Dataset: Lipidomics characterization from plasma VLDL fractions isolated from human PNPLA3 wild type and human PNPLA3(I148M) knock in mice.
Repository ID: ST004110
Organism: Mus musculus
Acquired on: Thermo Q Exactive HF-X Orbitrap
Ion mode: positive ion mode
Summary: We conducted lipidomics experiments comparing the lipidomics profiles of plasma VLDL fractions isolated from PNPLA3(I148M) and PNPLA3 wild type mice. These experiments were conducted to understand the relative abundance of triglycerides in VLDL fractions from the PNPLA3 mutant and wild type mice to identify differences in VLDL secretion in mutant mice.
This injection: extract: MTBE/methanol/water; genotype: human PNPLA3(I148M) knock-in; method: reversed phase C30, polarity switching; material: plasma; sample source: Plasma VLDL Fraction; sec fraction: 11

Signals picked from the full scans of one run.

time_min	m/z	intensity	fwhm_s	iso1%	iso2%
20.93	327.2505	2.3e6	402	21	-
20.93	927.7421	1.0e6	5	56	-
20.93	815.7827	4.6e5	4	67	-
20.93	993.8247	4.4e5	6	62	-
20.96	896.7710	1.3e6	5	63	-
20.96	215.0792	4.1e5	155	-	-
20.97	886.7867	4.7e5	6	71	-
20.97	974.8171	4.2e5	5	65	-
21.00	691.6732	1.1e6	6	47	-
21.00	860.7705	9.4e5	6	52	-
21.00	696.6285	6.3e5	6	36	-
21.02	369.3515	1.5e6	6	30	-
21.02	408.3086	1.2e6	304	-	-
21.02	851.6809	9.7e5	7	62	22
21.09	903.7420	5.5e5	5	68	-
21.10	898.7867	4.2e6	6	65	19
21.10	924.8020	2.2e6	9	69	-
21.10	409.3121	4.2e5	210	-	-
21.12	647.6273	3.9e5	92	-	-
21.13	950.8150	1.6e6	8	58	23
21.13	250.9878	1.2e6	461	-	-
21.13	872.7725	1.2e6	5	67	-
21.13	617.6347	4.9e5	57	-	-
21.15	900.8370	2.1e7	4	65	19
21.15	834.7540	1.8e7	7	54	15
21.15	231.1089	3.8e6	522	-	-
21.15	523.4716	2.0e6	5	35	-
21.15	850.7277	1.8e6	7	56	24
21.15	207.4513	1.8e6	7	-	-
21.15	207.6958	1.5e6	5	-	-
21.15	884.8366	7.7e5	5	-	-
21.15	224.9491	7.0e5	7	-	-
21.16	829.7992	2.8e8	5	58	17
21.16	828.7932	1.8e7	6	-	-
21.16	570.5472	4.5e6	6	43	8
21.16	207.4450	2.7e6	5	16	-
21.16	872.8419	2.1e6	5	44	-
21.16	885.8236	1.6e6	5	45	-
21.16	882.8261	1.4e6	5	54	-
21.16	986.9084	1.1e6	4	50	-
21.16	896.8410	1.1e6	5	84	49
21.16	207.7021	1.0e6	5	-	-
21.16	871.8441	1.0e6	5	-	-
21.16	227.1139	8.0e5	449	-	-
21.16	827.7872	5.8e5	4	-	-
21.16	830.2413	4.5e5	5	-	-
21.16	870.8284	4.0e5	5	-	-
21.16	319.1725	4.0e5	326	-	-
21.18	856.8093	1.7e6	7	63	30
21.18	899.8317	1.2e6	6	-	-
21.18	393.3327	4.3e5	10	-	-
21.19	833.7467	9.4e5	7	-	-
21.19	747.5236	4.8e5	29	-	-
21.21	822.7557	1.4e6	9	47	-
21.21	344.2278	4.0e5	32	-	-
21.22	900.8006	2.0e7	6	65	23
21.22	971.8395	1.6e6	6	67	32
21.22	359.1674	4.0e5	54	-	-
21.23	905.7571	2.0e6	6	55	17
21.23	796.7400	4.5e5	5	-	-
21.25	874.7867	7.1e7	5	61	19
21.25	879.7418	6.4e6	5	61	20
21.25	945.8237	4.8e6	5	69	23
21.25	895.7155	7.4e5	5	69	-
21.25	218.6916	6.8e5	5	-	-
21.25	439.3826	5.8e5	249	-	-
21.25	218.6984	4.8e5	5	-	-
21.25	218.9424	4.0e5	5	-	-
21.28	848.7708	9.6e6	7	61	20
21.28	853.7265	1.2e6	6	61	-
21.28	919.8070	8.2e5	5	59	-
21.29	926.8177	2.3e6	6	74	30
21.32	785.6693	5.4e5	7	-	-
21.35	723.6601	2.7e6	6	45	11
21.37	369.3516	8.2e5	6	40	-
21.37	573.9005	8.1e5	3	-	-
21.41	862.7871	7.2e5	6	57	-
21.43	705.6389	6.3e5	89	-	-
21.43	950.8177	6.2e5	6	68	-
21.44	709.6137	4.3e5	87	-	-
21.49	888.8021	7.7e5	7	69	24
21.49	924.8023	4.6e5	6	54	-
21.50	679.5756	6.9e5	88	-	-
21.52	413.2662	4.7e5	88	-	-
21.56	723.6606	2.7e6	6	50	12
21.58	369.3515	1.3e6	6	32	-
21.59	902.8179	1.0e7	11	74	23
21.59	926.8182	1.4e6	7	66	-
21.59	907.7732	1.1e6	11	56	20
21.61	973.8551	6.9e5	12	68	-
21.61	227.1002	4.0e5	149	-	-
21.62	876.8024	3.4e7	6	60	19
21.62	881.7576	3.4e6	6	61	17
21.62	947.8395	2.4e6	6	58	19
21.62	900.8020	8.7e5	6	65	-
21.62	268.0143	5.6e5	620	-	-
21.64	577.5174	4.5e5	6	-	-
21.65	928.8330	2.7e6	6	73	26
21.66	850.7866	7.1e6	5	59	18
21.66	855.7425	8.8e5	5	60	24
21.66	921.8234	5.1e5	5	78	-
21.71	824.7709	1.4e6	6	57	19
21.75	350.2664	4.3e5	89	-	-
21.84	890.8185	5.4e5	7	59	-
21.89	944.8655	5.3e5	6	67	-
21.89	517.2565	4.5e5	88	-	-
21.89	864.8024	4.4e5	7	47	-
21.90	271.1515	2.3e6	574	13	-
21.90	250.1777	1.0e6	91	-	-
22.00	930.8495	9.2e5	6	70	-
22.03	722.5895	4.8e5	87	-	-
22.06	904.8337	3.0e6	7	61	23
22.06	956.8645	7.3e5	6	72	28
22.09	878.8178	2.9e6	6	58	22
22.09	215.0791	4.4e5	87	-	-
22.15	573.9006	4.1e5	9	-	-
22.17	852.8022	1.0e6	5	56	21
22.18	721.5859	9.8e5	93	-	-
22.28	374.3028	4.6e5	89	-	-
22.31	746.6587	4.0e5	40	-	-
22.33	786.6849	6.7e5	67	-	-
22.41	773.6887	9.6e5	310	-	-
22.41	932.8650	7.2e5	7	56	25
22.46	310.2351	5.9e5	89	-	-
22.47	285.1308	8.7e5	90	-	-
22.50	725.6085	1.4e6	91	-	-
22.50	906.8487	7.5e5	7	71	-
22.52	343.1727	1.9e6	92	16	-
22.52	760.6667	6.8e5	87	-	-
22.53	745.6561	7.8e5	157	-	-
22.53	406.3291	4.2e5	192	-	-
22.59	880.8334	5.8e5	6	65	-
22.63	275.1236	4.7e5	246	-	-
22.63	759.6733	4.4e5	67	-	-
22.65	723.6018	1.0e7	92	49	-
22.65	704.6355	2.4e6	92	-	-
22.65	408.3085	1.4e6	89	-	-
22.65	376.3186	5.3e5	238	-	-
22.66	255.1062	9.6e5	91	-	-
22.66	729.6581	4.0e5	194	-	-
22.68	498.4004	4.6e5	481	-	-
22.69	424.3633	8.7e5	783	32	-
22.72	438.3791	2.0e6	727	-	-
22.72	410.3478	1.9e6	559	28	-
22.72	350.3264	1.4e6	183	29	47
22.72	702.6520	9.0e5	31	-	-
22.72	244.1908	8.2e5	226	-	-
22.72	282.2790	7.0e5	17	-	-
22.72	333.2998	6.5e5	38	-	-
22.72	304.2493	5.0e5	228	-	-
22.72	227.2117	4.8e5	14	-	-
22.72	723.5121	4.7e5	7	-	-
22.72	209.1536	4.6e5	12	-	-
22.74	701.6197	1.5e7	269	49	-
22.74	685.6248	8.5e6	205	50	-
22.74	681.6511	5.2e6	338	44	11
22.74	422.3416	4.9e6	7	31	-
22.74	338.3415	4.1e6	12	26	-
22.74	228.1959	3.7e6	174	-	-
22.74	366.3214	3.2e6	446	23	-
22.74	305.2685	2.8e6	87	21	-
22.74	391.2839	2.0e6	9	28	-
22.74	680.6344	1.1e6	7	-	-
22.74	666.6591	1.1e6	75	-	-
22.74	259.2419	9.6e5	5	-	-
22.74	226.1802	8.9e5	70	-	-
22.74	683.6092	8.6e5	77	41	-
22.74	386.3780	8.3e5	7	-	-
22.74	203.1796	7.8e5	5	-	-
22.74	323.2983	7.6e5	15	-	-
22.74	219.2107	7.5e5	5	-	-
22.74	718.6469	7.1e5	28	63	-
22.74	229.1945	6.7e5	3	-	-
22.74	213.1962	6.4e5	405	-	-
22.74	270.2427	5.9e5	9	-	-
22.74	271.2267	5.5e5	11	-	-
22.74	493.4733	5.5e5	115	-	-
22.74	231.0935	5.4e5	11	-	-
22.74	1098.0887	5.2e5	183	-	-
22.74	521.5053	4.9e5	95	-	-
22.74	658.6511	4.6e5	5	-	-
22.74	261.2423	4.6e5	10	-	-
22.74	217.1951	4.4e5	6	-	-
22.74	261.2577	4.2e5	4	-	-
22.74	968.8834	3.9e5	10	-	-
22.75	369.3516	1.8e8	5	30	4
22.75	675.6784	3.8e7	5	47	12
22.75	1026.9963	3.7e6	5	79	28
22.75	674.6722	2.2e6	6	-	-
22.75	663.4541	1.7e6	9	58	14
22.75	243.2110	1.7e6	5	16	-
22.75	349.2947	1.6e6	395	26	-
22.75	257.2264	1.6e6	5	15	-
22.75	436.3574	1.5e6	10	37	-
22.75	680.4808	1.3e6	9	57	-
22.75	699.6043	1.1e6	156	44	-
22.75	287.2731	9.6e5	6	-	-
22.75	746.7158	9.4e5	7	42	-
22.75	215.1797	8.7e5	5	-	-
22.75	236.1870	8.2e5	26	-	-
22.75	247.2420	6.8e5	6	-	-
22.75	233.2264	6.2e5	5	-	-
22.75	273.2575	6.0e5	5	-	-
22.75	263.1250	5.3e5	10	-	-
22.75	419.3154	4.8e5	8	-	-
22.75	281.1221	4.7e5	240	-	-
22.75	201.1639	4.7e5	5	-	-
22.76	984.8782	1.7e6	79	-	-
22.76	657.5935	1.3e6	91	46	-
22.76	231.1592	5.6e5	10	-	-
22.76	667.6140	5.2e5	22	48	-
22.76	336.3256	4.9e5	11	-	-
22.76	509.4747	4.1e5	7	-	-
22.78	322.2951	3.9e6	71	-	-
22.78	394.3495	2.0e6	303	40	-
22.78	303.1801	9.0e5	10	-	-
22.78	311.0452	9.0e5	431	-	-
22.78	380.3371	7.0e5	627	-	-
22.78	293.2334	6.8e5	214	-	-
22.78	377.3260	6.6e5	249	-	-
22.78	239.1272	6.2e5	10	-	-
22.78	336.3109	5.9e5	11	-	-
22.78	290.2687	5.7e5	13	-	-
22.78	364.3421	4.0e5	117	-	-
22.79	213.1598	4.6e5	398	-	-
22.79	265.0907	4.4e5	215	-	-
22.81	474.3905	5.8e5	313	-	-
22.82	789.6834	1.2e6	306	-	-
22.85	573.9008	5.5e5	7	-	-
22.90	215.0792	4.8e5	149	-	-
22.93	267.1063	6.2e6	350	11	-
22.93	299.1097	4.6e5	154	-	-
22.93	276.1068	4.2e5	152	-	-
22.94	253.0907	6.2e6	379	-	-
22.94	271.1515	2.6e6	155	-	-
22.94	250.1778	9.7e5	150	-	-
22.94	310.2352	7.4e5	148	-	-
22.94	246.1279	4.4e5	504	-	-
22.94	409.3122	4.4e5	149	-	-
22.94	350.2664	4.1e5	149	-	-
22.96	1043.0295	4.0e5	174	-	-
23.06	257.1244	4.4e5	252	-	-
23.09	721.5860	1.0e6	149	-	-
23.11	331.1125	4.8e5	244	-	-
23.13	1021.1024	4.1e5	150	-	-
23.25	965.0387	4.9e5	150	-	-
23.25	333.1881	4.2e5	254	-	-
23.27	234.0973	8.0e5	256	-	-
23.27	760.6666	6.5e5	148	-	-
23.27	408.3684	5.3e5	667	-	-
23.27	406.3292	4.4e5	148	-	-
23.28	1070.0572	5.3e5	185	-	-
23.28	993.0706	4.8e5	151	-	-
23.28	392.3135	4.0e5	148	-	-
23.30	202.1438	4.1e5	162	-	-
23.33	454.3741	9.7e5	535	-	-
23.33	790.6866	6.7e5	254	-	-
23.34	517.2566	5.0e5	150	-	-
23.50	1006.8613	9.9e5	149	-	-
23.52	704.6356	2.6e6	149	-	-
23.60	205.1296	1.4e6	250	-	-
23.65	774.6922	5.3e5	273	-	-
23.82	703.6314	6.0e6	150	-	-
23.82	724.6052	5.7e6	149	-	-
23.82	343.1727	2.0e6	152	-	-
23.82	408.3086	1.4e6	150	-	-
23.82	215.1254	7.7e5	163	-	-
23.82	705.6390	7.2e5	148	-	-
23.82	279.1063	4.3e5	212	-	-
23.88	1005.8579	1.4e6	149	-	-
23.94	413.2662	4.6e5	150	-	-
24.01	985.8843	7.2e5	409	-	-
24.01	1071.0609	4.6e5	181	51	-
24.39	255.1062	1.0e6	152	-	-
24.43	227.1002	4.1e5	150	-	-
24.46	937.0065	4.0e5	194	-	-
24.51	374.3029	4.7e5	149	-	-
24.59	245.1245	4.2e6	786	-	-
24.59	546.2856	4.4e5	153	-	-
24.65	723.6019	1.2e7	149	-	-
24.65	376.3186	6.3e5	148	-	-
24.67	707.6067	3.9e6	149	50	-
24.67	1042.0254	4.9e5	185	-	-
24.70	725.6085	1.5e6	149	22	-
24.71	1007.8646	4.2e5	147	-	-
24.80	285.1308	9.6e5	157	-	-
25.09	688.6399	5.0e5	150	-	-
25.10	722.5895	5.3e5	149	-	-
25.15	709.6136	5.2e5	147	-	-
25.16	739.5733	4.6e5	146	-	-
25.22	443.1831	4.0e5	148	-	-
25.23	679.5757	7.9e5	148	-	-
25.25	254.0941	6.2e5	243	-	-
25.25	339.1389	5.0e5	161	-	-
25.29	303.1175	1.8e6	152	-	-
25.29	202.1299	1.5e6	155	-	-
25.29	275.1233	8.1e5	95	-	-
25.29	297.1220	4.9e5	14	-	-
25.31	225.0959	6.5e6	152	7	-
25.31	327.2505	3.8e6	138	20	-
25.31	355.2817	1.3e6	47	-	-
25.31	253.1272	9.9e5	24	-	-
25.31	277.1404	5.5e5	22	-	-
25.31	281.1355	5.1e5	292	-	-
25.31	341.2661	4.7e5	24	-	-
25.31	295.2129	4.7e5	13	-	-
25.31	240.1080	4.2e5	8	-	-
25.31	229.1547	4.1e5	362	-	-
25.31	385.2925	4.0e5	8	-	-
25.32	239.1114	2.0e7	8	9	-
25.32	203.1139	7.0e6	9	9	4
25.32	209.1018	5.1e6	9	8	-
25.32	253.1658	4.0e6	7	11	-
25.32	217.1047	2.3e6	153	-	-
25.32	273.1668	2.0e6	8	-	-
25.32	371.2768	1.6e6	7	16	-
25.32	206.1037	1.6e6	8	-	-
25.32	208.1194	1.5e6	8	-	-
25.32	215.1504	1.3e6	10	-	-
25.32	281.1971	1.2e6	11	-	-
25.32	213.0870	8.2e5	6	-	-
25.32	277.2386	6.7e5	10	-	-
25.32	226.1913	6.4e5	9	-	-
25.32	243.1815	6.2e5	23	-	-
25.32	231.1451	5.9e5	8	-	-
25.32	415.3032	5.3e5	10	-	-
25.32	443.3347	5.0e5	8	-	-
25.32	243.1453	4.5e5	25	-	-
25.34	201.1346	6.7e6	6	8	-
25.34	213.1346	2.4e6	7	11	-
25.34	267.2178	1.2e6	8	-	-
25.34	279.2178	1.2e6	9	-	-
25.34	279.2543	9.7e5	87	-	-
25.34	399.3082	9.0e5	8	-	-
25.34	241.0957	6.9e5	11	-	-
25.34	289.1614	6.3e5	8	-	-
25.34	283.1762	6.0e5	11	-	-
25.34	295.2492	5.7e5	8	-	-
25.34	221.1011	5.6e5	9	-	-
25.34	260.1353	5.6e5	12	-	-
25.34	361.2329	4.9e5	8	-	-
25.34	213.1097	4.7e5	159	-	-
25.34	235.1186	4.2e5	10	-	-
25.34	267.1564	3.9e5	18	-	-
25.35	217.1296	1.7e7	8	9	3
25.35	225.1347	9.7e6	5	12	-
25.35	239.1501	5.1e6	7	11	-
25.35	205.1449	3.4e6	6	10	10
25.35	331.1723	2.1e6	7	-	-
25.35	223.1184	2.1e6	7	-	-
25.35	227.1502	1.8e6	9	-	-
25.35	353.1544	1.7e6	7	-	-
25.35	229.1296	1.6e6	15	-	-
25.35	255.0853	1.4e6	8	-	-
25.35	253.2022	1.3e6	15	-	-
25.35	267.1814	1.2e6	9	18	-
25.35	265.1658	9.2e5	8	-	-
25.35	323.1452	9.2e5	9	-	-
25.35	294.9389	8.8e5	6	-	-
25.35	251.1115	8.7e5	155	-	-
25.35	313.1980	8.6e5	11	-	-
25.35	301.1617	8.5e5	6	-	-
25.35	269.1606	8.4e5	10	-	-
25.35	265.2023	8.1e5	13	-	-
25.35	297.1668	8.0e5	10	-	-
25.35	313.1616	7.7e5	9	-	-
25.35	311.1441	7.3e5	8	-	-
25.35	255.1815	7.2e5	29	-	-
25.35	279.1815	6.7e5	8	-	-
25.35	283.2127	6.5e5	13	-	-
25.35	270.1558	6.4e5	8	-	-
25.35	263.1866	5.7e5	12	-	-
25.35	255.0750	5.5e5	10	-	-
25.35	261.1310	5.2e5	22	-	-
25.35	222.1351	5.1e5	14	-	-
25.35	279.1564	5.1e5	14	-	-
25.35	254.1242	4.8e5	9	-	-
25.35	287.1824	4.8e5	8	-	-
25.35	430.9139	4.6e5	5	-	-
25.35	367.2452	4.6e5	13	-	-
25.35	317.1569	4.5e5	13	-	-
25.35	244.1406	4.3e5	9	-	-
25.35	258.1562	4.2e5	7	-	-
25.35	381.2244	4.1e5	5	-	-
25.37	211.1192	7.2e6	6	10	-
25.37	237.1710	6.5e6	7	14	-
25.37	223.1554	4.4e6	12	13	-
25.37	341.1931	4.1e6	6	14	-
25.37	226.9514	3.2e6	6	-	-
25.37	209.1398	3.1e6	8	12	-
25.37	207.1605	3.1e6	7	13	-
25.37	339.1774	3.1e6	7	11	-
25.37	315.1774	2.7e6	7	13	-
25.37	325.1616	2.6e6	6	14	-
25.37	251.1865	2.3e6	8	-	-
25.37	299.1824	2.1e6	11	12	12
25.37	345.1881	1.6e6	7	-	-
25.37	325.1981	1.5e6	8	-	-
25.37	237.1346	1.4e6	7	-	-
25.37	323.1824	1.3e6	7	-	-
